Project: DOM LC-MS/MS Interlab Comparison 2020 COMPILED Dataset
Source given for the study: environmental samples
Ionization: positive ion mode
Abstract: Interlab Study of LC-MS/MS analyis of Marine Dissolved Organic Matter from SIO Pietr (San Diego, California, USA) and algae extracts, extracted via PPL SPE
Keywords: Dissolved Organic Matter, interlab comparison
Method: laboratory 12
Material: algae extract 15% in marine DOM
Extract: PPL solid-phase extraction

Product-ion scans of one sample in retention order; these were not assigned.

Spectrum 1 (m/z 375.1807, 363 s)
81.0706;331|93.0705;321|105.0705;293|109.0652;301|135.0809;324|145.1013;310|159.0806;294|185.0964;309|211.1122;310|223.1119;310|225.1277;346|227.1076;381|241.1224;369|255.1375;450|269.1190;449|269.1516;413|315.1232;514|329.1391;499|329.1755;319|357.1304;399|357.1747;332|375.1856;999

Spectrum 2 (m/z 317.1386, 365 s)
81.0706;292|93.0705;251|95.0861;306|105.0702;279|119.0858;284|157.1010;329|169.1010;273|171.1163;258|183.1168;302|185.0957;267|197.0964;247|211.1125;406|215.1063;342|229.1213;371|243.1354;354|257.1190;442|257.1544;256|271.1335;436|271.1693;263|285.1205;256|299.1297;293|317.1415;999

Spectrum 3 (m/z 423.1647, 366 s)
93.0704;383|95.0496;406|119.0860;377|135.0802;486|157.1005;475|185.0964;406|201.0909;399|213.0910;389|215.1076;426|239.1072;520|257.1176;473|271.1328;388|285.1128;491|299.1278;566|303.1233;435|313.1082;398|327.1221;623|345.1339;650|359.1492;445|391.1458;611|405.1509;631|423.1616;999

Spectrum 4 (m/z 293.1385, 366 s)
70.0659;865|119.0858;999|123.0808;369|145.1011;562|159.0802;536|159.1170;547|161.0962;386|163.0753;372|173.0961;585|187.1117;552|201.0907;406|205.1226;464|215.1065;570|219.0998;374|233.0783;403|233.1152;605|234.1123;406|247.1321;462|248.1282;522|275.1293;497|276.1239;982|293.1418;977

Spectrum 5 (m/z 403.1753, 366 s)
81.0707;811|93.0707;958|95.0862;597|105.0705;728|109.0654;929|119.0859;999|121.0651;686|123.0807;596|131.0856;660|133.1015;830|135.0809;619|147.0806;664|152.0709;748|163.0758;658|183.1170;703|185.0964;753|269.1178;593|283.1330;624|297.1487;794|325.1145;660|343.1237;702|357.1700;791

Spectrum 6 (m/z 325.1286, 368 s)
95.0498;529|107.0859;584|109.0652;606|133.1012;648|159.0806;670|159.1170;572|161.0960;580|163.0754;561|173.0960;628|177.0912;709|187.0754;622|187.1116;523|191.1067;645|201.0911;689|205.0854;870|219.1011;999|247.0949;780|265.1045;636|279.1236;619|307.1184;593|308.1507;567|325.1272;597

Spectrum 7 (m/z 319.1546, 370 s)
145.1012;297|157.1010;338|171.1167;377|173.0963;286|185.0962;372|185.1324;290|199.1117;345|213.0915;342|213.1274;423|217.0862;307|227.1064;316|231.1008;291|231.1375;279|241.1220;346|245.1191;303|255.1388;294|259.0990;319|259.1348;373|273.1140;300|273.1496;453|301.1449;499|319.1587;999

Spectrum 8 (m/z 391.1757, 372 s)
95.0496;544|111.0445;545|149.0234;729|157.1012;543|173.0966;646|201.0906;526|211.1118;597|213.0909;577|225.1279;689|253.1219;570|269.1170;526|271.1334;559|285.1147;767|285.1450;728|299.1286;583|313.1069;528|313.1444;655|327.1589;614|331.1568;587|345.1703;716|359.1573;718|373.1678;999

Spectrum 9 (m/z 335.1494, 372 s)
105.0702;269|107.0858;240|143.0857;281|145.1009;309|157.1008;310|159.0806;301|159.1166;278|173.0961;314|187.1115;353|201.0905;311|201.1264;250|211.1123;292|215.1068;459|229.1212;473|243.1365;333|257.1182;343|271.1334;369|275.1285;271|289.1434;441|303.1293;252|317.1409;468|335.1542;999

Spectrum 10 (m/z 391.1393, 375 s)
83.0499;903|107.0863;871|109.0650;709|119.0860;766|133.1012;722|135.0805;710|149.0235;995|183.1164;735|211.1118;705|225.1283;742|257.1152;690|267.1389;805|271.1345;804|285.1160;968|285.1497;941|299.1303;688|313.1088;692|313.1430;803|331.1183;690|331.1568;999|345.1706;928|373.1693;911

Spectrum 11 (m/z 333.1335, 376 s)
145.1010;375|157.1008;392|171.1167;368|173.0963;288|185.0962;418|187.1117;287|199.1118;411|213.0906;326|213.1270;297|227.1066;621|227.1420;383|241.1212;358|245.1160;339|255.1037;310|259.1306;332|273.1194;616|287.1288;470|287.1642;424|301.1163;656|315.1249;351|315.1631;423|333.1366;999

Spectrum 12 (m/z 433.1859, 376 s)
69.0345;297|81.0707;321|83.0500;366|93.0704;324|95.0498;380|105.0703;385|107.0862;424|109.0651;452|119.0856;294|121.0650;344|123.0806;329|135.0803;357|151.0756;301|173.0961;320|253.1245;296|267.1398;319|327.1594;333|355.1551;359|373.1236;303|373.1711;301|415.1832;432|433.1907;999

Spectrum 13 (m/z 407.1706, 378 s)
86.0971;884|93.0704;481|95.0497;391|95.0863;386|105.0704;387|109.0653;421|120.0810;397|157.1005;471|169.1012;397|215.1074;408|227.1065;432|241.1214;556|269.1180;476|283.1328;437|287.1288;449|301.1435;428|315.1597;392|329.1390;603|347.1531;392|375.1499;520|389.1576;565|407.1732;999

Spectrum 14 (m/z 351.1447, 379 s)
119.0856;397|159.1170;383|173.0965;423|185.0961;396|187.1115;403|203.1066;571|213.0910;387|217.1223;503|227.1065;526|231.1014;524|245.1174;681|259.1341;407|273.1128;725|279.9459;625|287.1280;509|291.1231;649|305.1387;600|318.1337;527|320.1140;398|333.1388;433|333.1678;484|351.1412;999

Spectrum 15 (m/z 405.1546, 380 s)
81.0707;396|86.0971;667|93.0706;450|97.0654;407|107.0860;547|120.0812;461|121.0652;369|151.0755;373|169.1016;384|234.1487;383|239.1069;368|253.1228;384|271.1333;382|281.1172;403|285.1497;396|299.1279;526|327.1245;457|345.1364;376|359.1494;507|387.1398;650|387.1834;418|405.1532;999

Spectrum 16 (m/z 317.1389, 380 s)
119.0857;275|135.0804;242|143.0858;247|157.1013;284|171.1167;293|183.1171;354|185.0962;247|197.0968;308|197.1327;288|211.1123;348|215.1060;326|229.0863;245|229.1233;303|239.1085;264|243.1366;278|257.1262;613|271.1339;500|271.1696;293|285.1218;403|299.1295;347|299.1652;256|317.1415;999

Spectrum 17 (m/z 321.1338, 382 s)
93.0704;317|131.0857;347|133.1010;307|145.1009;375|157.1008;400|159.0810;434|173.0957;372|187.1115;346|201.0903;445|215.1064;625|219.1015;343|229.0979;352|229.1229;345|243.1004;451|257.1168;313|257.1542;311|261.1116;458|275.1296;471|289.1169;350|303.1247;485|303.1606;570|321.1368;999

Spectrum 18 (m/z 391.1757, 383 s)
83.0499;573|107.0859;668|109.0652;632|119.0857;629|149.0235;864|157.1016;652|173.0963;554|211.1113;591|225.1271;561|227.1068;575|239.1068;732|267.1393;714|271.1305;608|285.1490;554|295.1336;614|299.1279;548|313.1436;820|327.1587;613|331.1160;595|345.1671;619|359.1555;591|373.1693;999

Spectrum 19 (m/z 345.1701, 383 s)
79.0550;232|83.0500;209|93.0704;239|95.0497;219|95.0860;257|105.0703;278|107.0860;210|109.0653;234|119.0858;249|121.0648;235|133.1011;206|211.1124;327|239.1060;214|239.1443;229|243.1013;229|267.1412;207|271.1336;230|285.1127;238|285.1497;223|299.1644;360|327.1597;405|345.1740;999

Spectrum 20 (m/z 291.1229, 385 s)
91.0548;418|105.0701;275|119.0857;427|143.0857;305|145.1011;332|157.1012;490|159.1167;350|171.1167;347|185.0960;408|185.1322;274|189.0911;365|199.1120;321|203.1064;362|213.0920;279|217.1212;457|231.1003;601|231.1354;380|245.1164;442|245.1530;377|273.1138;297|273.1493;318|291.1263;999

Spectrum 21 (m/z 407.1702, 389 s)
81.0706;514|86.0972;553|93.0702;716|95.0498;488|95.0859;570|107.0860;535|109.0653;526|120.0811;656|133.1010;593|229.1231;551|241.1220;660|269.1169;754|283.1330;597|287.1283;544|301.1439;511|315.1237;551|329.1393;793|347.1534;548|361.1646;528|389.1614;643|389.2826;643|407.1703;999

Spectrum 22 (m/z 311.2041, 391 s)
67.0551;95|81.0706;118|87.0269;67|93.0705;88|95.0860;142|107.0860;105|109.1015;176|121.1014;91|127.0213;67|133.1011;85|135.0807;65|145.1014;66|163.0753;70|177.0908;69|187.0772;76|191.0698;72|205.0858;65|205.1223;83|233.1171;103|237.1669;113|293.1386;91|311.2036;999

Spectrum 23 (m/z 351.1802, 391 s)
109.0654;541|119.0857;509|173.0965;529|175.0752;528|185.0967;625|199.1124;592|203.1069;667|213.0905;610|217.1222;676|227.1065;599|231.1015;641|245.1167;999|259.0959;506|259.1329;574|273.1119;718|287.1292;717|291.1251;617|305.1402;764|319.1197;573|333.1331;637|333.1680;563|351.1846;871

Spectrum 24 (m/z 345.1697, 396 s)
81.0707;205|93.0705;257|95.0861;210|105.0702;205|107.0860;260|119.0858;251|156.1021;273|157.1008;216|158.1178;428|176.1288;241|197.0962;236|197.1327;206|211.1122;244|225.1279;272|239.1439;204|257.1160;217|285.1161;206|285.1494;225|299.1287;263|299.1647;349|327.1598;379|345.1737;999

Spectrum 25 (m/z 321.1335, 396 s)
70.0660;371|119.0857;416|145.1013;537|157.1011;374|159.0805;422|159.1169;384|173.0962;679|187.1118;489|201.0912;529|201.1274;416|215.1068;719|219.1016;408|229.1220;401|243.1011;462|257.1169;429|257.1539;409|261.1099;607|275.1284;597|275.1646;467|303.1233;522|303.1595;631|321.1352;999

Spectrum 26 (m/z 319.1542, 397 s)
145.1011;276|157.1012;340|159.1166;235|171.1166;367|173.0959;277|185.0963;314|185.1324;291|199.1120;374|203.1064;230|213.0908;281|213.1272;324|227.1066;306|231.1009;305|231.1369;257|241.1225;295|245.1160;261|255.1373;268|259.0982;299|259.1333;399|273.1487;441|301.1441;521|319.1561;999

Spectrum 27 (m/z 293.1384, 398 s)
83.0499;331|105.0702;354|119.0858;378|133.1014;383|137.0460;562|145.1013;474|147.1167;326|159.0806;453|159.1168;438|161.0962;320|173.0959;601|187.0753;323|187.1117;597|201.0910;337|205.1221;381|215.1063;510|219.1018;358|229.1216;391|233.1154;557|247.1325;487|275.1286;579|293.1418;999

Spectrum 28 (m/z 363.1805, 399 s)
107.0862;519|109.0652;528|145.1013;560|157.1016;515|173.0957;659|187.1121;510|197.0967;534|201.0916;517|211.1126;549|215.1062;675|229.1223;999|243.1021;590|243.1384;580|257.1178;863|257.1527;639|271.1342;669|285.1129;722|303.1233;650|317.1407;639|317.1760;618|345.1337;637|345.1719;761

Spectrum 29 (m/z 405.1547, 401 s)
83.0497;790|93.0706;793|107.0859;755|109.0653;598|135.0805;595|145.1013;608|157.1014;682|227.1071;669|239.1076;659|241.1230;648|253.1223;596|267.1382;592|281.1176;696|285.1120;622|299.1282;999|299.1642;608|313.1438;719|327.1267;794|327.1584;835|345.1326;839|359.1485;680|387.1790;803

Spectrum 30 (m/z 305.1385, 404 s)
143.0856;297|145.1010;289|157.1012;406|159.0807;301|159.1169;346|171.1169;454|173.0961;335|185.0963;468|185.1322;308|199.1117;409|203.1061;361|213.1274;291|217.1219;447|227.1067;452|231.1003;309|231.1372;349|245.1157;599|245.1525;302|259.1328;662|287.1287;424|287.1642;416|305.1412;999

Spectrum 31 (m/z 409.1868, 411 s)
67.0550;637|81.0706;730|84.0815;649|91.0549;999|95.0863;703|105.0705;905|107.0860;804|119.0861;954|121.1015;642|131.0857;729|133.1014;745|143.1178;865|145.1013;604|157.1015;652|171.1172;643|243.1018;720|257.1172;612|285.1490;763|303.1227;665|331.1540;672|377.1648;673|391.1785;778

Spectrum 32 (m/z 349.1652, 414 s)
119.0859;333|135.0802;346|157.1012;359|159.0801;305|159.1171;332|187.1118;343|201.0913;409|215.1068;403|229.0855;364|229.1215;414|243.1017;421|243.1373;468|257.1163;320|271.1339;563|285.1492;492|289.1447;544|303.1241;313|303.1606;492|313.1438;297|317.1017;375|331.1558;738|349.1684;999

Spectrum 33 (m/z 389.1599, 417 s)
81.0706;413|83.0498;320|93.0706;374|99.0448;378|105.0703;341|107.0858;454|109.0652;352|121.1014;320|135.0805;333|145.1008;325|173.0955;360|213.0914;358|223.1131;342|227.1059;346|241.1231;348|283.1336;368|287.1353;335|311.1274;407|329.1403;476|343.1543;453|371.1475;422|389.1572;999

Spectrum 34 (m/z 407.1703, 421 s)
84.0815;449|93.0706;405|109.0654;376|119.0860;458|123.0811;442|143.1179;725|159.0802;414|171.1163;418|213.0916;379|227.1063;488|241.1224;539|269.1174;584|283.1332;524|285.1480;420|287.1281;382|301.1439;505|311.1277;476|329.1383;598|347.1504;438|361.1639;437|389.1582;430|407.1692;999

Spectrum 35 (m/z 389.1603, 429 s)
81.0708;323|83.0500;399|93.0705;290|95.0496;396|99.0445;326|107.0859;325|109.0651;440|119.0860;406|133.1014;377|157.1011;279|211.1113;287|241.1225;317|255.1379;310|283.1334;486|297.1486;308|311.1267;383|329.1385;398|343.1537;502|357.1356;282|371.1480;437|371.1870;305|389.1560;999

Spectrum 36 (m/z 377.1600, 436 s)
81.0706;311|83.0498;367|119.0857;352|171.1170;322|173.0966;361|211.1123;356|215.1062;401|229.1230;325|243.1022;343|243.1382;416|253.1229;343|257.1171;366|271.1326;456|285.1483;326|299.1278;543|299.1640;320|313.1437;403|317.1393;401|331.1543;508|359.1485;442|359.1888;354|377.1583;999

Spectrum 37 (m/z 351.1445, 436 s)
83.0499;450|107.0861;435|119.0859;487|145.1013;451|171.1165;533|185.0963;531|189.0909;503|199.1118;499|203.1071;503|217.0865;475|217.1222;499|227.1071;524|231.1017;694|245.1172;654|273.1128;647|273.1467;495|291.1238;649|305.1385;465|319.1174;438|333.1334;548|333.1695;672|351.1399;999

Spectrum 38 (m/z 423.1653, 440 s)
81.0706;665|93.0705;623|107.0859;694|109.0651;724|119.0858;706|123.0808;629|135.0804;641|157.1009;628|173.0960;628|211.1120;626|229.1222;642|231.1013;626|239.1083;620|241.1218;648|257.1173;661|271.0966;621|285.1125;870|299.1280;766|317.1384;629|345.1329;748|345.1701;651|423.1593;999

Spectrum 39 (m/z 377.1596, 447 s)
93.0706;297|109.0651;284|157.1013;286|173.0962;335|211.1115;323|225.1278;286|229.1219;371|239.1079;289|243.1383;322|253.1227;393|257.1177;435|271.1330;508|285.1493;307|299.1323;376|299.1642;349|313.1433;288|317.1393;418|331.1543;401|345.1352;312|359.1483;472|359.1835;309|377.1572;999

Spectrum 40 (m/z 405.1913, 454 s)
81.0707;672|93.0705;655|95.0862;537|105.0704;532|107.0860;634|119.0858;544|121.1013;588|137.0461;655|145.1011;595|161.0960;586|189.0913;494|214.1593;993|215.1072;999|225.1283;580|229.1228;499|299.1284;610|299.1644;559|309.1480;499|327.1228;546|327.1593;660|345.1720;509|387.1811;496

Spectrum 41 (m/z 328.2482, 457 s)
69.0698;62|81.0698;138|93.0706;57|95.0861;270|97.0654;47|98.0606;98|98.0970;168|99.0446;80|99.0809;91|107.0860;67|112.1125;71|116.1075;49|123.0807;278|135.1167;68|140.1070;522|141.0910;298|158.1176;999|159.1212;63|176.1282;558|215.1664;116|311.2213;81|328.2529;849

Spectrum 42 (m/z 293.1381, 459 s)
81.0706;336|107.0860;307|119.0858;389|123.0807;356|133.1012;314|145.1010;418|159.0804;391|159.1167;386|173.0960;543|187.0753;312|187.1117;537|191.1063;334|201.0910;423|205.1221;410|215.1062;446|219.1007;358|233.0798;337|233.1169;640|247.1322;390|261.1115;341|275.1289;386|293.1389;999

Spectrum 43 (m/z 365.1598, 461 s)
95.0860;454|107.0861;480|109.0651;480|119.0860;501|145.1007;455|189.0914;478|199.1118;636|203.1063;559|213.1272;479|217.1225;464|227.1069;706|231.1008;461|241.1217;766|245.1171;689|259.1325;536|273.1131;561|287.1281;826|305.1395;680|319.1546;503|333.1342;590|347.1487;635|365.1569;999

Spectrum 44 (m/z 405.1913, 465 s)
81.0707;344|93.0704;403|95.0497;384|95.0863;440|107.0860;480|119.0858;416|123.0808;353|135.0802;362|136.0620;643|137.0459;999|157.1012;345|211.1123;396|215.1067;494|253.1236;336|285.1490;448|299.1285;430|299.1647;362|313.1434;393|327.1588;439|345.1705;362|355.1535;342|387.1804;443

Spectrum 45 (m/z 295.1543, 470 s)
95.0861;649|107.0861;548|119.0858;680|121.1015;541|123.0807;527|126.0221;615|133.1012;670|147.0805;629|161.0962;665|175.0755;759|175.1118;630|189.0912;615|189.1273;545|203.1065;706|217.0862;611|217.1226;796|221.1153;509|235.0946;679|235.1306;682|263.1268;561|277.1453;585|295.1559;999

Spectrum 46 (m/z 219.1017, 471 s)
91.0548;102|105.0704;132|117.0701;112|119.0859;145|131.0858;276|133.1012;125|142.0778;334|145.0649;122|145.1011;277|157.1013;999|158.1046;109|159.0805;319|159.1169;374|173.0962;436|173.1324;200|175.1118;725|177.0911;155|183.0802;117|191.1068;145|201.0910;806|201.1276;132|219.1006;989

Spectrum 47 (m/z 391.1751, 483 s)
81.0707;343|107.0860;509|109.0655;419|119.0859;429|123.0807;420|133.1011;343|149.0235;807|157.1011;378|211.1123;421|225.1270;449|229.1222;346|253.1235;405|257.1168;371|271.1329;449|285.1486;532|299.1276;391|313.1433;615|331.1543;549|345.1690;402|359.1490;484|373.1635;462|391.1722;999

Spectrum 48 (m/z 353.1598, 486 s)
93.0705;615|109.0653;599|123.0807;646|133.1012;620|145.1014;689|159.0805;699|159.1167;626|173.0962;975|187.1118;678|191.1068;690|201.0913;670|205.1223;589|215.1067;999|219.1013;851|229.1222;632|233.1167;985|243.1010;591|247.1328;644|261.1118;694|275.1284;775|293.1397;654|353.1634;970

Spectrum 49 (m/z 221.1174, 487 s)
93.0705;134|97.0653;138|105.0704;212|107.0860;127|109.0652;151|119.0858;298|121.0651;154|123.0806;136|133.0649;150|133.1012;351|137.0960;134|147.0805;216|147.1170;179|149.0598;738|161.0597;246|161.0961;612|161.1325;161|175.1119;332|179.1066;245|193.1216;226|203.1067;340|221.1161;999

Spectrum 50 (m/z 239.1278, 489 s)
81.0706;300|93.0705;300|95.0498;310|95.0861;367|105.0704;315|109.0652;402|111.0445;367|119.0858;398|121.1015;445|123.0807;823|133.1013;472|137.0598;370|137.0962;319|161.0962;511|175.1120;363|179.0707;365|179.1068;836|193.1223;465|203.1068;500|221.1172;999|221.1521;315|239.1248;571

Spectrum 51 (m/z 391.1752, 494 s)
81.0707;373|93.0704;404|95.0860;447|107.0860;381|109.0651;492|119.0858;428|121.1015;397|123.0805;422|149.0231;832|157.1009;390|159.1167;362|211.1121;390|225.1273;413|271.1329;427|285.1483;434|299.1278;392|313.1433;639|331.1537;596|345.1696;362|359.1492;409|373.1612;462|391.1722;999

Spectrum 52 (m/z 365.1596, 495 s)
81.0706;409|93.0704;385|95.0862;498|107.0860;528|133.1013;393|173.0964;390|185.0959;393|187.1122;412|199.1121;420|217.1221;391|227.1066;586|231.1014;438|245.1167;551|259.1335;493|273.1131;461|287.1291;586|287.1650;426|301.1808;400|305.1401;461|347.1519;412|347.1825;452|365.1563;999

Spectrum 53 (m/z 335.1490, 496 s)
70.0660;956|107.0858;395|119.0859;376|123.0807;399|145.1012;377|159.1167;383|171.1165;399|173.0963;419|187.1119;435|201.1273;378|215.1069;608|229.1220;618|243.1386;348|257.1178;520|257.1535;378|275.1284;546|275.1640;327|289.1435;434|303.1233;387|317.1386;355|317.1745;580|335.1486;999

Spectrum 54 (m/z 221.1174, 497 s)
83.0499;154|85.0291;205|105.0703;235|107.0860;127|109.0652;157|119.0858;286|123.0807;347|133.0649;138|133.1013;350|137.0962;202|147.0804;178|147.1168;182|161.0599;175|161.0961;999|161.1323;163|163.0754;135|165.0546;229|175.1117;476|179.1066;354|193.1223;325|203.1065;614|221.1147;915

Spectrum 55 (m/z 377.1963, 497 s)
69.0344;619|81.0705;429|107.0859;574|119.0859;416|140.0376;999|178.0993;645|183.1166;430|211.1118;569|239.1072;459|243.1386;437|257.1174;575|271.1334;571|274.1934;753|285.1126;408|299.1276;574|299.1646;559|303.1596;410|317.1387;543|317.1752;446|359.1478;468|359.1877;569|377.2007;780

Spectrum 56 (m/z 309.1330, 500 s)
81.0707;292|93.0705;223|95.0862;245|107.0861;267|109.0651;299|109.1017;237|119.0859;308|121.1014;251|123.0807;399|147.0805;218|161.0960;244|175.0755;232|175.1118;244|189.0912;331|189.1272;217|203.1069;322|217.0866;247|231.1017;308|231.1375;287|249.1097;261|291.1605;242|309.1323;999

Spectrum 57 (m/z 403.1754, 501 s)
81.0706;418|83.0500;293|93.0704;332|95.0497;307|95.0861;296|97.0653;283|107.0860;333|109.0652;353|109.1016;276|119.0857;373|121.1018;315|133.1013;287|135.0808;350|145.1015;286|147.0806;325|183.1164;300|187.1117;277|297.1485;283|311.1639;270|343.1538;340|385.2059;334|403.1733;999

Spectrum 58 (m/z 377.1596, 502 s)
81.0706;487|83.0499;430|95.0862;404|97.0653;394|107.0861;392|109.0652;436|157.1013;392|211.1125;408|229.1226;502|243.1379;449|257.1168;576|271.1325;497|274.1930;609|285.1121;394|285.1487;423|299.1281;419|299.1640;449|317.1391;512|317.1753;388|359.1476;452|359.1862;593|377.1584;999

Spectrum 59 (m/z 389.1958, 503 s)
81.0706;563|93.0705;821|95.0861;679|99.0445;587|107.0859;764|109.0651;723|119.0859;688|123.0807;659|133.1010;737|145.1014;598|157.1013;610|183.1167;662|241.1222;581|255.1107;780|255.1387;576|283.1335;581|283.1695;686|287.1391;999|311.1635;813|329.1400;838|357.1328;589|371.1857;622

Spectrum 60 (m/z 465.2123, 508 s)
79.0551;479|81.0708;633|83.0497;592|93.0704;999|95.0500;490|95.0861;708|97.0655;457|107.0860;781|109.0653;836|109.1017;660|119.0856;667|121.0651;539|121.1015;771|123.0805;769|133.1013;763|135.0809;532|145.1014;542|149.0963;476|151.0754;551|161.0958;494|184.0735;469|415.1741;457

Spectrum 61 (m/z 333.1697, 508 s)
70.0659;404|81.0706;247|88.0763;297|95.0861;250|119.0858;274|145.1010;259|157.1013;308|171.1170;299|185.0960;263|185.1326;322|213.1272;302|227.1075;294|227.1428;340|241.1221;246|245.1538;255|255.1394;319|269.1537;254|273.1488;390|287.1641;365|301.1438;271|315.1588;433|333.1698;999

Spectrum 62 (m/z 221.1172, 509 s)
93.0705;164|105.0704;356|107.0860;209|109.0653;197|119.0858;429|121.1015;202|123.0807;242|133.0650;258|133.1012;533|137.0598;262|137.0960;196|147.0804;318|147.1167;324|161.0597;312|161.0961;915|161.1325;292|175.1118;433|175.1481;233|179.1065;403|193.1220;234|203.1065;504|221.1149;999

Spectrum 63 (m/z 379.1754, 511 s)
93.0704;451|107.0860;557|109.0652;524|119.0858;499|123.0802;474|133.1012;447|135.0802;411|157.1008;410|213.1275;427|227.1062;475|241.1218;519|245.1179;443|259.1322;579|269.1175;412|273.1486;516|283.1326;422|287.1281;412|301.1438;693|319.1540;543|347.1483;523|361.1635;606|379.1740;999
